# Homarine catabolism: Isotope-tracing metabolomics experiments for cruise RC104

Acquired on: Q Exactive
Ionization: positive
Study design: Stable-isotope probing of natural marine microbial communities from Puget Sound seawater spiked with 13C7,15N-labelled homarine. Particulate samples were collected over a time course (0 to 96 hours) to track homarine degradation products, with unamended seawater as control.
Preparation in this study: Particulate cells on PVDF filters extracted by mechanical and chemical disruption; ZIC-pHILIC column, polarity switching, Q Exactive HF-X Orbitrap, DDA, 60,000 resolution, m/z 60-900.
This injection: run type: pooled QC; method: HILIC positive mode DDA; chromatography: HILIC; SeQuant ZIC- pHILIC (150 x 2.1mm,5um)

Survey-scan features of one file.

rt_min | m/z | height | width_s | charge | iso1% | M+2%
15.48 | 260.988 | 7.0e3 | 51 | - | - | -
15.50 | 95.050 | 5.2e4 | 12 | - | - | -
15.50 | 315.959 | 1.8e4 | 55 | - | - | -
15.50 | 226.977 | 1.2e4 | 58 | - | - | -
15.50 | 217.941 | 1.0e4 | 67 | - | - | -
15.50 | 112.087 | 6.9e3 | 33 | - | - | -
15.50 | 302.944 | 6.6e3 | 44 | - | - | -
15.52 | 258.955 | 3.5e4 | 58 | - | - | -
15.52 | 241.943 | 1.1e4 | 54 | - | - | -
15.52 | 199.930 | 1.0e4 | 42 | - | - | -
15.52 | 323.892 | 9.1e3 | 61 | - | - | -
15.52 | 198.896 | 7.0e3 | 39 | - | - | -
15.55 | 203.150 | 1.3e4 | 28 | - | - | -
15.57 | 257.920 | 2.5e4 | 69 | - | - | -
15.57 | 109.102 | 8.2e3 | 102 | - | - | -
15.57 | 175.123 | 7.6e3 | 81 | - | - | -
15.59 | 153.090 | 9.6e3 | 53 | - | - | -
15.59 | 88.087 | 7.1e3 | 167 | - | - | -
15.59 | 181.163 | 6.5e3 | 15 | - | - | -
15.62 | 298.947 | 3.4e4 | 80 | - | - | -
15.62 | 164.921 | 1.4e4 | 68 | - | - | -
15.62 | 308.091 | 1.0e4 | 20 | - | - | -
15.62 | 98.989 | 6.8e3 | 20 | - | - | -
15.64 | 339.870 | 7.4e3 | 64 | - | - | -
15.64 | 336.326 | 7.0e3 | 41 | - | - | -
15.67 | 352.259 | 9.3e3 | 72 | - | - | -
15.67 | 102.013 | 7.2e3 | 33 | - | - | -
15.69 | 184.073 | 7.2e3 | 26 | - | - | -
15.69 | 144.043 | 7.0e3 | 26 | - | - | -
15.72 | 179.064 | 7.1e3 | 23 | - | - | -
15.74 | 204.995 | 1.3e4 | 32 | - | - | -
15.76 | 117.114 | 8.8e3 | 81 | - | - | -
15.76 | 256.165 | 7.4e3 | 10 | - | - | -
15.79 | 340.904 | 1.2e4 | 55 | - | - | -
15.79 | 222.911 | 1.1e4 | 59 | - | - | -
15.79 | 256.886 | 1.1e4 | 72 | - | - | -
15.79 | 273.898 | 9.1e3 | 61 | - | - | -
15.79 | 111.541 | 7.3e3 | 14 | - | - | -
15.81 | 357.972 | 1.1e4 | 52 | - | - | -
15.81 | 165.147 | 6.6e3 | 30 | - | - | -
